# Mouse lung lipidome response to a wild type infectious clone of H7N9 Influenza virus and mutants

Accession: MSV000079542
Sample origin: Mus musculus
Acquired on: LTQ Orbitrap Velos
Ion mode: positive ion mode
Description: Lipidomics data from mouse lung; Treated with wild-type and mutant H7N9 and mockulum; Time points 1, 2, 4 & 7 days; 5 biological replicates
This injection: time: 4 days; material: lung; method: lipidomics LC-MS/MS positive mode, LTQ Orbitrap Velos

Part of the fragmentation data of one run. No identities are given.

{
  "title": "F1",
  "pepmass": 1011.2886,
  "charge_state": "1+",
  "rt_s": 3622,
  "masses": [267.0723, 281.2057, 282.1336, 297.1767, 341.0497, 355.0344, 356.0157, 371.1630, 429.2073, 430.2433, 433.2345, 434.3613, 435.3682, 445.2476, 446.2438, 519.1707, 729.4363, 807.9207, 909.8804, 984.7599, 992.8490, 993.7362],
  "heights": [40, 36, 33, 27, 34, 44, 26, 69, 34, 33, 38, 35, 31, 100, 30, 40, 46, 33, 34, 25, 37, 52]
}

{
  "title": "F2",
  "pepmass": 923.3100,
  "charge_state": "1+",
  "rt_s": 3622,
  "masses": [253.1982, 296.0463, 311.3000, 356.1461, 476.7211, 504.1984, 541.2211, 560.5308, 575.4766, 577.5085, 633.7809, 665.3943, 755.6273, 785.7157, 812.7101, 825.5687, 846.3386, 864.8440, 866.0066, 882.1248, 905.6875, 906.4767],
  "heights": [27, 46, 27, 26, 32, 34, 58, 30, 59, 30, 29, 27, 31, 33, 74, 49, 100, 73, 32, 36, 82, 92]
}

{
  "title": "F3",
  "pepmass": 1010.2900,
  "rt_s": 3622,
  "masses": [266.9675, 281.0529, 341.0576, 355.1120, 371.0494, 415.2814, 416.2625, 429.1542, 432.2865, 433.2550, 434.2611, 435.2410, 445.1356, 519.2166, 595.1336, 728.6147, 938.0449, 949.1008, 965.7292, 991.7748, 992.7385, 994.1094],
  "heights": [34, 29, 36, 37, 75, 19, 12, 23, 17, 83, 100, 58, 72, 12, 10, 25, 19, 14, 18, 80, 26, 19]
}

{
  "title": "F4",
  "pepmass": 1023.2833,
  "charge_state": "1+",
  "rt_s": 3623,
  "masses": [355.1799, 433.3189, 449.2245, 580.6234, 613.4451, 627.7269, 669.5527, 738.3875, 815.4906, 828.8842, 836.2427, 839.7454, 860.8160, 919.9086, 923.9989, 938.7642, 949.1425, 962.5714, 963.7441, 991.0137, 1005.1556, 1006.0530],
  "heights": [21, 19, 24, 18, 26, 31, 26, 18, 19, 18, 29, 18, 19, 18, 42, 35, 19, 30, 30, 20, 87, 100]
}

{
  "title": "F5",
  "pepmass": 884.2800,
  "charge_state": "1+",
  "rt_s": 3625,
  "masses": [104.1071, 163.0599, 165.0564, 223.0644, 225.0603, 237.0791, 238.0799, 239.0758, 240.0771, 241.0721, 305.9805, 313.0968, 314.0964, 315.0940, 797.5099],
  "heights": [4, 6, 4, 3, 4, 97, 54, 100, 36, 17, 36, 7, 4, 3, 4]
}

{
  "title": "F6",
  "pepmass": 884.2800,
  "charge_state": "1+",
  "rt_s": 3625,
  "masses": [237.0432, 238.0155, 239.0127, 833.4410, 834.4093, 835.2756],
  "heights": [5, 3, 7, 4, 11, 100]
}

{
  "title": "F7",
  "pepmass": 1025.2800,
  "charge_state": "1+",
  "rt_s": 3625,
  "masses": [448.0753, 530.4392, 541.4529, 608.7081, 676.6876, 678.5414, 728.8568, 747.7860, 836.7466, 855.5685, 909.7441, 937.3557, 938.0522, 963.8918, 965.7235, 967.8502, 979.8553, 981.5540, 985.8759, 989.8165, 1007.4427, 1008.0592],
  "heights": [32, 39, 42, 51, 47, 27, 26, 37, 92, 33, 49, 78, 52, 49, 100, 39, 34, 28, 82, 36, 63, 78]
}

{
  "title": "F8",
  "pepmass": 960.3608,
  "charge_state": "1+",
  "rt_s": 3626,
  "masses": [549.1877, 559.5474, 613.3627, 684.8333, 730.7621, 784.6587, 790.5848, 792.5579, 823.3837, 839.7271, 858.6331, 871.7668, 875.8021, 897.2002, 899.6868, 900.7559, 902.4442, 924.6371, 942.5808, 943.5106, 944.5311, 951.2942],
  "heights": [13, 8, 9, 8, 10, 23, 18, 11, 9, 10, 14, 13, 8, 15, 9, 43, 19, 7, 100, 18, 20, 7]
}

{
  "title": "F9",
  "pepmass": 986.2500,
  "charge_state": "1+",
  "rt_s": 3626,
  "masses": [267.0781, 281.0991, 283.1921, 341.1935, 343.1050, 355.2012, 356.1254, 357.1505, 371.2512, 372.1078, 373.1465, 429.0839, 431.0831, 432.1303, 446.1694, 447.2434, 449.1768, 523.2511, 581.2053, 704.7909, 926.1461, 968.8813],
  "heights": [39, 57, 47, 51, 33, 52, 44, 93, 56, 40, 66, 32, 64, 35, 28, 100, 57, 38, 32, 33, 35, 36]
}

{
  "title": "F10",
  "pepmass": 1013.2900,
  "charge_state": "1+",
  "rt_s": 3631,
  "masses": [340.9611, 355.0309, 356.1166, 372.2063, 373.0754, 389.4106, 430.0631, 431.3104, 447.1495, 503.1955, 683.2833, 731.5593, 757.8147, 809.6890, 926.8719, 952.7802, 953.7905, 964.3204, 977.8658, 981.3862, 994.9451, 995.8527],
  "heights": [41, 43, 46, 27, 19, 22, 31, 20, 36, 26, 22, 29, 34, 20, 18, 37, 40, 25, 23, 24, 100, 71]
}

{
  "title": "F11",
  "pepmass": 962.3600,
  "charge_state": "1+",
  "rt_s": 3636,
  "masses": [519.3677, 603.8120, 681.7258, 686.1447, 744.6167, 753.4773, 756.1793, 773.7040, 810.6067, 822.7585, 826.0623, 860.8167, 875.4932, 881.4982, 902.7260, 903.9528, 917.1359, 926.8242, 928.9181, 943.9399, 944.9121, 945.9893],
  "heights": [26, 26, 37, 25, 28, 21, 27, 41, 42, 28, 21, 26, 35, 29, 36, 27, 34, 43, 27, 87, 100, 22]
}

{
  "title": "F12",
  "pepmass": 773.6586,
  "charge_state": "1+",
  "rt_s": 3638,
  "masses": [184.0334, 185.0376, 632.6445, 755.7303],
  "heights": [100, 3, 12, 13]
}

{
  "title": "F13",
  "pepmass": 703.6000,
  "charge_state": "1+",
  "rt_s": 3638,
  "masses": [183.9774, 313.3187, 339.2709, 340.3027, 364.2572, 365.2606, 365.9286, 390.3023, 391.2675, 605.5514, 643.5535, 685.6149, 686.6226],
  "heights": [100, 4, 19, 23, 84, 68, 4, 13, 12, 3, 6, 58, 3]
}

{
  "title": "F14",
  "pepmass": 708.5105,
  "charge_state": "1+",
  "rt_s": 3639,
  "masses": [184.0733, 185.0768, 439.2039, 495.2661, 551.3283, 607.3911, 663.4539],
  "heights": [15, 4, 5, 71, 100, 53, 11]
}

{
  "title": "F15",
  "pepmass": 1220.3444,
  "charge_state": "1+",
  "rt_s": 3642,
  "masses": [279.2069, 340.9386, 590.5093, 651.9649, 745.8286, 785.6738, 882.4858, 899.4120, 902.2421, 976.1559, 1002.4896, 1018.7650, 1055.5861, 1058.6846, 1088.5823, 1090.2356, 1157.0712, 1161.9512, 1171.2904, 1177.0919, 1186.2319, 1203.2455],
  "heights": [51, 43, 29, 33, 40, 45, 53, 48, 29, 47, 31, 79, 39, 32, 39, 30, 28, 57, 36, 45, 58, 100]
}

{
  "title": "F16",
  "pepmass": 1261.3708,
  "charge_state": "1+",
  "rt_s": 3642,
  "masses": [256.9193, 473.9702, 684.0744, 714.3801, 754.4025, 779.8567, 912.8973, 970.9014, 981.9379, 984.2545, 1042.3151, 1077.6000, 1109.6532, 1138.1587, 1144.1548, 1202.0073, 1202.7550, 1218.8792, 1228.5004, 1230.2556, 1244.1597, 1245.0908],
  "heights": [68, 34, 62, 28, 43, 34, 60, 66, 100, 48, 32, 49, 94, 50, 44, 36, 58, 62, 69, 85, 41, 45]
}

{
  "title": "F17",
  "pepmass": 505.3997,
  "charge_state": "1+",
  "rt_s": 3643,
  "masses": [135.0904, 220.9590, 247.2319, 280.9697, 282.0594, 282.9989, 342.9937, 401.0903, 415.0384, 416.4218, 417.0953, 442.3029, 445.4021, 447.2328, 455.4102, 459.4452, 460.3605, 469.5296, 487.4229, 488.3418, 489.1209, 496.8484],
  "heights": [6, 10, 6, 35, 21, 61, 16, 6, 6, 12, 30, 6, 14, 12, 6, 13, 35, 12, 100, 11, 11, 16]
}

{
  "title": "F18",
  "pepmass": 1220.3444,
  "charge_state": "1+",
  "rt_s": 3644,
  "masses": [263.0706, 355.1667, 419.4388, 421.4326, 429.0920, 519.3213, 684.5035, 745.1833, 756.7333, 811.6671, 815.1444, 873.9740, 928.0546, 1004.4835, 1028.1315, 1078.8097, 1163.8512, 1169.3688, 1184.7914, 1185.4415, 1202.1604, 1203.1687],
  "heights": [9, 28, 9, 9, 13, 9, 8, 10, 21, 9, 11, 18, 12, 13, 8, 8, 8, 12, 30, 100, 14, 9]
}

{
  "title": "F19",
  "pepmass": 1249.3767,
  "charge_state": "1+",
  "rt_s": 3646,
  "masses": [267.0930, 281.0454, 282.0839, 341.0452, 342.9892, 355.1364, 356.1003, 370.3716, 416.0886, 429.0980, 430.1404, 431.1253, 445.1237, 503.1154, 504.2717, 519.1799, 579.1980, 768.6184, 810.8224, 996.1462, 1171.1365, 1187.2190],
  "heights": [15, 35, 19, 42, 38, 100, 39, 16, 19, 90, 64, 31, 16, 94, 15, 25, 24, 19, 15, 27, 34, 89]
}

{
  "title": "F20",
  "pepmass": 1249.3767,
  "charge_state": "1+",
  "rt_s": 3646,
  "masses": [281.0656, 297.0905, 324.8910, 328.0055, 341.1080, 342.0368, 355.0989, 356.0299, 429.1080, 430.1000, 445.2342, 446.1328, 503.1960, 504.2696, 520.2474, 908.7218, 1186.3451, 1190.3458, 1191.1729, 1204.2340, 1231.6017, 1232.5680],
  "heights": [10, 17, 13, 8, 25, 13, 100, 55, 63, 47, 16, 17, 50, 33, 18, 8, 65, 13, 11, 10, 9, 8]
}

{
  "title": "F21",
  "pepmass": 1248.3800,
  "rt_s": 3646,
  "masses": [267.0525, 281.0674, 297.1103, 325.0866, 341.0500, 355.1349, 371.0762, 415.1601, 429.2302, 445.3031, 503.1975, 519.1841, 526.4332, 543.5469, 577.0969, 802.7809, 1132.3174, 1184.1324, 1185.3024, 1230.1979, 1231.0271, 1243.1246],
  "heights": [15, 35, 7, 18, 32, 95, 51, 19, 100, 20, 84, 7, 4, 3, 4, 5, 3, 10, 62, 6, 5, 5]
}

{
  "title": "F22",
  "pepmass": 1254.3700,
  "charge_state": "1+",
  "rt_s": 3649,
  "masses": [342.0625, 355.0397, 356.1586, 357.1573, 358.0185, 431.1268, 432.3429, 495.0308, 505.2411, 506.1296, 507.1365, 578.0161, 586.5055, 601.4023, 793.6823, 961.7814, 1084.5973, 1138.1311, 1189.9038, 1191.2561, 1236.8923, 1239.3295],
  "heights": [23, 57, 58, 55, 25, 75, 37, 22, 28, 27, 25, 24, 23, 33, 22, 23, 25, 39, 21, 100, 48, 31]
}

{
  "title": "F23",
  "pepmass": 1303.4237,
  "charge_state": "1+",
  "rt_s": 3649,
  "masses": [471.6517, 506.4417, 645.4695, 679.6166, 783.1589, 785.8612, 887.8848, 965.2457, 995.7769, 996.8392, 997.9099, 1012.8400, 1020.4050, 1044.0205, 1151.3065, 1200.9114, 1228.1527, 1244.7422, 1272.0354, 1272.9647, 1285.7354, 1287.3496],
  "heights": [7, 6, 16, 5, 7, 13, 12, 9, 8, 100, 30, 11, 6, 5, 11, 8, 5, 11, 6, 11, 10, 15]
}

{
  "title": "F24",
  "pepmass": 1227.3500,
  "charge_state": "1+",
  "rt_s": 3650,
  "masses": [1226.5209, 1227.3964],
  "heights": [14, 100]
}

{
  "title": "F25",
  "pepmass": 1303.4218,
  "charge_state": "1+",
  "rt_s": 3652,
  "masses": [522.5503, 544.7567, 551.2565, 570.3521, 572.4162, 793.9169, 809.7074, 894.9318, 918.7335, 994.8939, 995.8057, 996.8433, 1011.8865, 1120.3285, 1172.6635, 1214.2223, 1228.4078, 1243.8634, 1257.9979, 1273.4580, 1285.4401],
  "heights": [8, 5, 8, 10, 4, 7, 6, 4, 7, 27, 17, 100, 23, 10, 13, 13, 4, 6, 22, 5, 17]
}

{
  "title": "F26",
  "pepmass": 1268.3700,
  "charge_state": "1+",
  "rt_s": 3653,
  "masses": [431.0114, 591.8271, 611.0785, 615.5952, 709.5380, 713.2175, 758.3419, 784.6031, 825.8965, 833.2787, 886.8820, 954.1281, 978.0038, 983.8773, 1061.7032, 1107.1385, 1190.2051, 1208.2439, 1250.1718, 1251.2557, 1252.3822, 1253.1973],
  "heights": [17, 17, 35, 18, 17, 16, 19, 21, 29, 25, 24, 18, 19, 20, 27, 20, 18, 18, 100, 36, 86, 36]
}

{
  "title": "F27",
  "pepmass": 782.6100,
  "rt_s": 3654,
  "masses": [146.9819, 184.0733, 337.2739, 361.2744, 362.2773, 363.2810, 389.3061, 390.3088, 391.3124, 393.3362, 577.5185, 599.4990, 641.5873, 723.4773],
  "heights": [18, 100, 8, 4, 6, 3, 5, 9, 6, 14, 7, 18, 18, 7]
}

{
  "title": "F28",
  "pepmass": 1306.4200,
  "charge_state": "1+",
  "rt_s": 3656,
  "masses": [456.1806, 516.3363, 517.1715, 534.3431, 627.1891, 747.7755, 774.8417, 783.5698, 815.6946, 851.5978, 890.7703, 992.6409, 998.8793, 999.8459, 1068.3313, 1072.8834, 1117.9749, 1207.1177, 1246.6143, 1271.1891, 1274.1508, 1289.0861],
  "heights": [31, 32, 40, 43, 38, 28, 20, 27, 47, 38, 19, 50, 38, 100, 20, 35, 36, 31, 24, 43, 47, 70]
}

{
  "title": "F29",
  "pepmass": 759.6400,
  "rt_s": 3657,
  "masses": [183.9891, 184.9398, 618.6096, 661.6727, 699.7356, 700.5538, 741.6328],
  "heights": [100, 4, 16, 10, 3, 5, 16]
}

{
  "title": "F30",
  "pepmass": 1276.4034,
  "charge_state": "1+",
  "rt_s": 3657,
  "masses": [326.9656, 425.2820, 626.6595, 670.3108, 755.7131, 801.5615, 808.7410, 813.6443, 827.3945, 857.3308, 887.9797, 969.9166, 970.8477, 1007.7506, 1022.8258, 1088.9385, 1132.1230, 1159.3524, 1200.9907, 1217.3661, 1259.2529, 1260.0940],
  "heights": [69, 21, 43, 23, 39, 57, 20, 27, 23, 21, 28, 65, 100, 20, 20, 22, 29, 62, 48, 61, 35, 78]
}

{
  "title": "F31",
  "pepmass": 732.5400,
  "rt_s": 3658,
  "masses": [184.0536, 340.3624, 364.2524, 365.2916, 366.2607, 392.2982, 393.3064, 394.3148, 591.6282, 714.6356],
  "heights": [73, 4, 7, 9, 5, 10, 13, 9, 100, 9]
}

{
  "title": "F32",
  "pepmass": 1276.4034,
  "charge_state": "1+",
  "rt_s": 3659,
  "masses": [625.4570, 650.5410, 758.3799, 782.7634, 806.7153, 811.6993, 837.4644, 856.6873, 942.9692, 968.8085, 969.8079, 970.7922, 982.0500, 984.8298, 1002.7410, 1128.5774, 1174.3025, 1202.2112, 1216.3898, 1218.4214, 1258.2572, 1258.9784],
  "heights": [18, 17, 15, 13, 14, 29, 16, 16, 23, 88, 100, 26, 15, 26, 17, 29, 19, 30, 25, 18, 44, 59]
}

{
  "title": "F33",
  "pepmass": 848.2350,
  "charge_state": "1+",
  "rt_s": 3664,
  "masses": [206.9619, 237.0150, 266.9359, 311.0482, 340.9706, 355.0154, 371.0663, 385.0858, 429.0520, 445.0952, 459.0986, 533.1246, 788.6096],
  "heights": [10, 100, 3, 15, 5, 14, 14, 6, 10, 14, 7, 5, 4]
}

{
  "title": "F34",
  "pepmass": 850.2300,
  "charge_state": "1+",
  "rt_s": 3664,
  "masses": [184.0731, 223.0640, 237.0791, 238.0796, 239.0757, 311.0978, 355.0699],
  "heights": [4, 3, 100, 25, 23, 5, 3]
}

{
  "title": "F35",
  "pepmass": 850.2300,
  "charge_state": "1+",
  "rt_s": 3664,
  "masses": [207.0337, 237.0184, 238.0203, 239.0220, 311.0963, 312.0609, 313.0906, 341.0024, 355.0342, 356.0391, 357.0740, 371.0994, 373.0804, 385.1675, 429.1689, 431.1416, 445.0913, 446.1146, 447.1247, 459.2169, 461.2344, 709.6750],
  "heights": [9, 100, 30, 29, 12, 5, 6, 4, 8, 5, 7, 8, 8, 5, 4, 6, 8, 6, 8, 4, 4, 4]
}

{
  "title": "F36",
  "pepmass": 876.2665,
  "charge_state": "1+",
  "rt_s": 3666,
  "masses": [184.0876, 237.1041, 311.1981, 371.0927, 591.3191, 601.4186, 690.7296, 691.7675, 733.6921, 734.7170, 735.7700, 756.5829, 757.5750, 789.6248, 798.6670, 799.3243, 815.6887, 816.6664, 817.6079, 818.7817, 857.7482, 858.7728],
  "heights": [10, 8, 5, 8, 6, 4, 14, 5, 13, 100, 22, 14, 6, 4, 6, 13, 13, 20, 18, 6, 20, 17]
}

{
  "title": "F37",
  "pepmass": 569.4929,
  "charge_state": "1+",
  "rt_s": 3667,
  "masses": [159.1084, 173.1619, 175.1421, 183.0580, 191.1711, 215.1618, 229.1337, 243.2349, 267.2206, 285.1650, 285.7671, 303.2893, 327.3360, 465.4388, 506.5616, 509.2105, 510.3174, 513.5229, 523.7251, 524.5686, 551.5099, 552.6039],
  "heights": [6, 6, 7, 4, 5, 35, 5, 8, 52, 68, 7, 9, 7, 5, 9, 15, 6, 17, 8, 15, 100, 14]
}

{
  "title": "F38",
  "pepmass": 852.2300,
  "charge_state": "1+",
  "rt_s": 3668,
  "masses": [184.0734, 223.0636, 237.0794, 238.0801, 239.0760, 240.0769, 241.0732, 311.0987, 313.0952],
  "heights": [15, 4, 100, 43, 58, 12, 4, 4, 4]
}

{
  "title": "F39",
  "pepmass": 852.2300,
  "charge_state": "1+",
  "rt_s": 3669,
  "masses": [206.9722, 209.0066, 237.0129, 238.0410, 238.9868, 240.0156, 311.0536, 312.1310, 313.1200, 356.0956, 357.0734, 373.1198, 387.1955, 431.1113, 433.0831, 447.1799, 448.1302, 449.1724, 461.1756, 711.7723, 792.6798, 793.5958],
  "heights": [13, 6, 100, 48, 72, 16, 9, 8, 12, 9, 17, 13, 6, 9, 6, 16, 8, 9, 6, 7, 16, 8]
}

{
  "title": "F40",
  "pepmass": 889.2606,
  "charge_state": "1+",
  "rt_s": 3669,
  "masses": [184.0140, 604.4045, 605.4461, 624.9604, 703.7363, 704.6870, 705.6541, 756.7196, 769.6753, 800.9277, 801.8253, 804.7552, 807.7200, 825.7991, 828.5995, 829.6606, 830.6223, 843.8019, 852.8842, 860.7266, 870.9004, 871.7964],
  "heights": [17, 6, 7, 7, 14, 16, 11, 6, 6, 6, 15, 14, 8, 10, 28, 100, 25, 23, 8, 6, 24, 40]
}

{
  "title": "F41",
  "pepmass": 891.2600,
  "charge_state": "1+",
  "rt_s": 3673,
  "masses": [184.0101, 545.5649, 593.4017, 603.5938, 683.6923, 685.1405, 705.7905, 706.7312, 708.6575, 785.6948, 803.6034, 804.7010, 806.7233, 809.9490, 827.8832, 830.7831, 831.5198, 832.5856, 833.6765, 845.8494, 872.7715, 873.6654],
  "heights": [100, 5, 6, 7, 7, 8, 7, 23, 6, 6, 14, 16, 6, 13, 24, 11, 16, 19, 36, 14, 8, 14]
}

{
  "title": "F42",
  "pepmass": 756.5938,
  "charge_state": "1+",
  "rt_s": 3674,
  "masses": [337.2948, 364.2758, 365.3319, 367.3389, 390.3206, 392.3378, 393.3550, 418.3614, 420.3261, 573.5670, 615.5736, 696.6862, 697.5356, 698.2571, 738.6176],
  "heights": [7, 10, 8, 11, 39, 25, 5, 3, 33, 13, 6, 4, 100, 5, 17]
}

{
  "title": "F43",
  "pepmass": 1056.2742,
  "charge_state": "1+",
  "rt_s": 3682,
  "masses": [250.8601, 267.0093, 281.0689, 324.9597, 340.9430, 355.0175, 371.1295, 429.1433, 430.1070, 445.1500, 503.1425, 519.1738, 593.1658, 810.7777, 811.9652, 835.7252, 939.8120, 994.1351, 995.9166, 997.3324, 1038.0669, 1039.0405],
  "heights": [10, 23, 23, 9, 56, 100, 75, 64, 10, 82, 20, 12, 9, 7, 6, 6, 6, 5, 7, 11, 29, 26]
}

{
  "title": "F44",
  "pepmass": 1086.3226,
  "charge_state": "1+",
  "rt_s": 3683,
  "masses": [266.9720, 281.0182, 282.0281, 341.0861, 342.1318, 355.0724, 356.1493, 356.8841, 371.2166, 372.2146, 429.0845, 430.1979, 445.2054, 459.3479, 503.1051, 504.1118, 577.2600, 578.2100, 1037.6067, 1038.3215, 1051.8159, 1052.4344],
  "heights": [6, 16, 8, 12, 11, 30, 29, 4, 7, 4, 42, 21, 12, 4, 22, 19, 10, 6, 43, 100, 5, 27]
}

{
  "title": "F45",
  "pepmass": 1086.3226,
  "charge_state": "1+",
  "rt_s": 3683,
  "masses": [267.0738, 281.0034, 325.0679, 341.0835, 355.0761, 371.1183, 429.1177, 445.0929, 503.0899, 577.1652, 1021.0837, 1035.7649, 1037.1840, 1051.2247],
  "heights": [4, 16, 4, 10, 54, 9, 32, 10, 34, 11, 6, 6, 100, 23]
}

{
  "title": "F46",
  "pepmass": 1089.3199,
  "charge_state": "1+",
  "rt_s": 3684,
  "masses": [281.1035, 282.2531, 283.0000, 341.0106, 355.1024, 356.1377, 357.1011, 373.1333, 429.0673, 430.1400, 431.0984, 432.1743, 447.3067, 502.4883, 503.2133, 504.2003, 505.0818, 506.1561, 580.3355, 1039.1589, 1040.2777, 1054.3323],
  "heights": [11, 7, 7, 7, 24, 15, 11, 7, 19, 22, 17, 8, 5, 6, 9, 12, 6, 11, 5, 14, 100, 29]
}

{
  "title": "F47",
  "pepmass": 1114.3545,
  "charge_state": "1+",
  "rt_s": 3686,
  "masses": [267.0551, 281.0345, 282.0806, 325.0456, 341.0518, 342.0156, 355.0834, 356.1160, 371.1588, 416.1328, 429.1545, 430.0794, 445.2375, 446.0771, 503.1055, 504.2338, 577.3632, 578.2788, 830.4033, 1022.2445, 1038.2748, 1052.4485],
  "heights": [8, 29, 8, 7, 32, 15, 100, 27, 20, 7, 50, 41, 12, 16, 39, 41, 5, 11, 5, 12, 74, 32]
}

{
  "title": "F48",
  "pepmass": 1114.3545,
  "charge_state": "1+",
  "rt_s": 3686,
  "masses": [267.0329, 280.9847, 324.8802, 341.0399, 355.0369, 356.0920, 371.1353, 415.0634, 429.0732, 445.1722, 503.1592, 519.1843, 577.1389, 607.2220, 667.0931, 799.1370, 1012.8018, 1021.4801, 1035.7316, 1037.2368, 1051.2953],
  "heights": [12, 39, 8, 25, 100, 3, 13, 4, 80, 20, 60, 7, 20, 3, 3, 5, 5, 5, 3, 49, 33]
}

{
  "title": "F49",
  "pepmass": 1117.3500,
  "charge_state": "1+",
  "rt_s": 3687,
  "masses": [265.0601, 267.1025, 281.1948, 282.0481, 283.1065, 340.9934, 342.0441, 355.0194, 356.0884, 357.1494, 358.0343, 429.1345, 430.1856, 431.1091, 432.1470, 504.1940, 505.1383, 506.1689, 579.1229, 1039.5170, 1040.2990, 1054.1063],
  "heights": [16, 19, 33, 20, 19, 11, 25, 60, 100, 47, 14, 21, 28, 28, 14, 58, 33, 36, 16, 41, 74, 81]
}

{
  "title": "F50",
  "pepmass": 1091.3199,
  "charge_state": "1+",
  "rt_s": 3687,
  "masses": [281.1358, 282.0388, 355.0695, 356.2159, 357.1567, 358.1488, 359.1238, 373.1531, 429.1814, 430.1748, 431.1800, 432.1635, 433.1221, 448.1937, 504.2498, 505.1534, 506.2073, 1026.2878, 1040.2369, 1040.8979, 1042.2059, 1056.3505],
  "heights": [7, 4, 13, 14, 17, 10, 5, 4, 8, 9, 12, 8, 5, 5, 5, 11, 9, 7, 4, 6, 100, 22]
}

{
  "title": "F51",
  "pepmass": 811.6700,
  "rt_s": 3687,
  "masses": [184.0314, 627.6040, 628.5872, 750.8904, 751.6091, 752.5690, 793.8093],
  "heights": [84, 13, 12, 4, 100, 88, 17]
}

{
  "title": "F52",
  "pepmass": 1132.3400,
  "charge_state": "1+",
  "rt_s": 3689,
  "masses": [496.2669, 534.6317, 549.1829, 717.1134, 740.7798, 744.9644, 788.8248, 803.8734, 809.8113, 812.8031, 826.7341, 888.6504, 971.2620, 1000.0447, 1029.7323, 1070.2056, 1071.1655, 1072.9159, 1097.8344, 1102.0686, 1114.0756, 1115.0212],
  "heights": [33, 51, 29, 81, 31, 47, 84, 41, 32, 53, 30, 65, 32, 33, 26, 30, 30, 54, 39, 31, 100, 48]
}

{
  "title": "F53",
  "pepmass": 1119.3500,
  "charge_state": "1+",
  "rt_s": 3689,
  "masses": [267.0831, 282.0316, 283.1371, 355.0804, 356.1021, 357.0576, 358.1668, 359.1208, 373.1648, 429.1365, 430.1156, 431.1924, 504.2172, 505.2701, 506.1601, 507.1375, 614.7871, 632.6921, 633.5870, 956.9221, 1042.2771, 1056.4868],
  "heights": [20, 21, 29, 57, 64, 75, 34, 18, 30, 24, 43, 47, 31, 47, 30, 23, 56, 93, 31, 28, 100, 32]
}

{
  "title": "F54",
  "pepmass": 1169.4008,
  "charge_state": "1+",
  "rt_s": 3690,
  "masses": [476.8433, 558.5126, 563.1700, 743.2687, 816.0472, 861.0774, 881.8116, 992.0756, 999.7980, 1024.8141, 1074.7300, 1093.3837, 1096.2972, 1108.2117, 1110.0557, 1111.0032, 1112.1411, 1126.0713, 1135.2245, 1152.0464, 1153.4525, 1161.2482],
  "heights": [24, 18, 29, 24, 18, 33, 28, 20, 40, 23, 53, 20, 49, 19, 24, 45, 33, 37, 19, 100, 52, 33]
}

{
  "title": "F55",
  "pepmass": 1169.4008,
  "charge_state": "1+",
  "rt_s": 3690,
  "masses": [529.3328, 577.6033, 593.9303, 692.1122, 772.1423, 801.9158, 835.7538, 836.7515, 843.6233, 970.0497, 1007.7864, 1017.1785, 1020.8025, 1035.3965, 1051.9945, 1066.8459, 1095.9055, 1106.2617, 1109.2406, 1125.5793, 1151.0283, 1152.0613],
  "heights": [19, 19, 15, 11, 14, 11, 43, 23, 13, 14, 26, 14, 13, 14, 21, 12, 14, 16, 13, 21, 19, 100]
}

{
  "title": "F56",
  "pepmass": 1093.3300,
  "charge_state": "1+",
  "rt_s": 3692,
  "masses": [1092.3861, 1093.3168],
  "heights": [86, 100]
}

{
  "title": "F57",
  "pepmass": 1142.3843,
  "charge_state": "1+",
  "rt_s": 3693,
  "masses": [464.3676, 532.3231, 611.1693, 651.6473, 724.4976, 750.5746, 753.7318, 785.7450, 828.5610, 833.9458, 835.7716, 839.6625, 954.7758, 971.7869, 1031.8752, 1080.2145, 1083.1638, 1084.5499, 1111.1196, 1111.8192, 1125.0132, 1126.4508],
  "heights": [20, 20, 15, 24, 15, 19, 19, 21, 18, 16, 22, 19, 18, 15, 16, 27, 43, 44, 20, 17, 100, 48]
}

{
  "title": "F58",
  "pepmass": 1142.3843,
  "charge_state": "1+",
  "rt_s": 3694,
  "masses": [355.1004, 397.6730, 414.9766, 469.3989, 651.7777, 783.1052, 785.4727, 809.9390, 835.7563, 836.8425, 940.0952, 956.5037, 996.9344, 1025.0033, 1082.1885, 1082.9512, 1086.6948, 1097.8168, 1099.1399, 1111.6230, 1124.2133, 1125.1702],
  "heights": [16, 18, 18, 16, 17, 23, 20, 18, 45, 66, 14, 20, 15, 23, 39, 25, 15, 21, 33, 17, 100, 62]
}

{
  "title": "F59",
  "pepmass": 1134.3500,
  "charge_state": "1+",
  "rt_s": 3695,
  "masses": [357.1390, 577.3617, 605.6515, 607.0330, 629.0386, 646.7101, 647.7880, 801.3412, 806.6907, 810.4614, 841.7198, 871.7744, 918.8920, 970.7924, 1007.0514, 1049.5658, 1061.7450, 1073.5011, 1074.3445, 1102.4913, 1116.3392, 1117.2570],
  "heights": [50, 27, 26, 58, 41, 39, 48, 27, 29, 32, 37, 54, 26, 56, 32, 27, 28, 38, 84, 37, 100, 52]
}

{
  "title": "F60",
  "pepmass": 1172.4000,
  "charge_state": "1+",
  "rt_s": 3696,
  "masses": [576.4691, 772.7544, 782.6757, 837.7173, 844.6577, 863.8334, 865.6769, 950.9609, 1008.3187, 1010.7759, 1013.0603, 1097.2689, 1112.2881, 1114.3693, 1122.1581, 1126.0425, 1140.3159, 1140.9490, 1142.3201, 1154.1277, 1155.1763, 1160.8455],
  "heights": [34, 37, 61, 42, 42, 36, 32, 48, 47, 47, 34, 39, 64, 85, 47, 52, 53, 45, 35, 100, 70, 59]
}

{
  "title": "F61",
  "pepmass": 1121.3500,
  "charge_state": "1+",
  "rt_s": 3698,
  "masses": [355.1905, 356.2589, 357.1047, 358.0610, 359.0486, 373.0453, 432.0817, 433.1876, 447.2324, 505.1197, 506.0983, 507.2971, 508.3524, 539.4353, 582.2692, 632.8964, 634.6953, 796.9872, 1044.2583, 1058.4561, 1089.2798, 1103.7430],
  "heights": [32, 51, 41, 26, 39, 26, 45, 40, 29, 35, 29, 33, 25, 25, 26, 40, 44, 32, 100, 53, 26, 32]
}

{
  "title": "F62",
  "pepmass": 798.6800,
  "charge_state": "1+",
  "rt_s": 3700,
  "masses": [183.9807, 613.5648, 615.6525, 618.7128, 636.7260, 656.6208, 657.6005, 658.5424, 738.7329, 739.5800, 740.5895, 755.6368, 756.5509, 780.6997, 781.7438],
  "heights": [55, 3, 4, 11, 7, 5, 92, 5, 4, 47, 10, 18, 6, 100, 4]
}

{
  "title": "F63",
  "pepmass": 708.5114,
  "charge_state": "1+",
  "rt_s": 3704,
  "masses": [184.0733, 185.0774, 439.2048, 495.2661, 551.3284, 607.3911, 663.4535],
  "heights": [25, 6, 3, 57, 100, 63, 15]
}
